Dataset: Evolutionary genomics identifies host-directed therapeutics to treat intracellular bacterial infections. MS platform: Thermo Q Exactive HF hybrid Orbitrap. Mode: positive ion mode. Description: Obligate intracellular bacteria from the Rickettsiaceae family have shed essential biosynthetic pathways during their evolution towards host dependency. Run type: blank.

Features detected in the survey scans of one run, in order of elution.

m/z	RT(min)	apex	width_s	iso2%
696.3092	3.39	2.3e5	3	-
435.3950	3.39	9.8e4	42	-
459.4155	3.40	2.7e5	2	-
414.3943	3.40	2.0e5	2	-
472.4118	3.40	1.7e5	3	-
508.4575	3.40	1.6e5	3	-
501.4631	3.40	1.4e5	2	-
256.2272	3.40	1.3e5	3	-
485.3811	3.40	1.1e5	2	-
553.4360	3.40	1.1e5	2	-
515.4791	3.40	1.1e5	2	-
589.5131	3.40	1.1e5	12	-
313.3213	3.40	9.5e4	2	-
813.5751	3.40	1.1e5	2	-
426.3944	3.41	4.4e5	3	-
533.7187	3.41	9.0e4	3	-
791.5608	3.41	1.5e5	3	-
486.4521	3.41	1.1e5	6	-
781.3872	3.41	8.6e4	2	-
436.4000	3.42	4.9e5	3	-
769.5475	3.42	3.0e5	2	-
491.4071	3.42	1.7e5	3	-
419.3732	3.42	1.3e5	2	-
441.3554	3.42	1.3e5	2	-
514.4830	3.42	1.2e5	4	-
570.5462	3.42	7.7e4	7	-
954.2132	3.42	2.0e5	2	-
959.1690	3.42	1.6e5	2	-
464.4316	3.42	1.6e5	4	-
410.2549	3.42	1.3e5	2	-
519.0431	3.42	1.2e5	2	-
527.4781	3.42	9.3e4	6	-
506.4772	3.42	9.3e4	3	-
882.7254	3.42	8.8e4	2	-
982.2444	3.42	8.6e4	2	-
995.2398	3.42	8.0e4	2	-
747.5344	3.43	5.3e5	2	-
329.2468	3.43	1.1e5	14	-
606.4690	3.44	2.9e5	3	-
395.3886	3.44	9.9e4	3	-
1194.9052	3.44	8.6e4	3	-
392.3738	3.45	2.0e5	3	-
397.3289	3.45	1.2e5	3	-
378.2991	3.45	1.1e5	4	-
375.3470	3.45	7.9e4	2	-
393.2982	3.46	1.6e5	19	-
1344.9562	3.47	1.2e5	2	-
1300.9295	3.48	2.0e5	2	32
370.3317	3.48	8.5e4	2	-
1256.9030	3.49	3.5e5	2	29
459.4153	3.49	2.2e5	2	-
501.4625	3.49	1.5e5	2	-
472.4115	3.49	1.4e5	3	-
256.2271	3.49	1.3e5	2	-
515.4783	3.49	9.7e4	1	-
272.2218	3.49	8.3e4	2	-
566.4628	3.50	9.6e4	2	-
848.7702	3.50	9.6e4	33	-
1212.8758	3.51	5.8e5	2	28
409.4515	3.51	4.3e5	2	-
635.4890	3.51	4.0e5	4	-
369.2978	3.51	1.1e5	5	-
435.3219	3.52	5.5e5	3	-
279.1590	3.52	4.1e5	2	-
263.2691	3.52	9.1e4	4	-
301.7919	3.52	3.2e5	3	-
226.9516	3.52	2.2e5	184	-
285.1309	3.52	1.5e5	32	-
556.3857	3.52	1.5e5	41	-
600.3874	3.52	1.4e5	3	-
838.5992	3.52	1.1e5	4	-
296.2198	3.53	1.8e5	84	-
235.2380	3.53	1.5e5	9	-
261.1486	3.53	1.2e5	3	-
479.4122	3.53	1.1e5	4	-
534.4519	3.53	9.3e4	3	-
314.1467	3.53	8.7e4	11	-
221.1173	3.53	7.9e4	12	-
388.3421	3.54	1.7e5	4	-
420.3684	3.54	1.7e5	14	-
522.5234	3.54	1.7e5	21	-
585.5284	3.54	1.2e5	6	-
522.4367	3.54	1.1e5	6	-
416.3735	3.55	5.0e5	3	-
458.4207	3.55	3.1e5	2	-
552.5353	3.55	2.0e5	3	-
566.5510	3.55	1.7e5	4	-
482.4572	3.55	1.1e5	3	-
582.5566	3.55	7.7e4	3	-
472.4362	3.55	2.9e5	3	-
968.2284	3.55	2.0e5	2	-
973.1825	3.55	1.5e5	2	-
440.4100	3.55	1.2e5	4	-
996.2584	3.55	9.7e4	2	-
402.3576	3.55	8.7e4	2	-
465.4311	3.55	8.0e4	4	-
1009.2541	3.56	1.2e5	2	-
657.2977	3.56	9.1e4	2	-
664.5114	3.57	2.6e5	3	-
795.4026	3.57	1.2e5	2	-
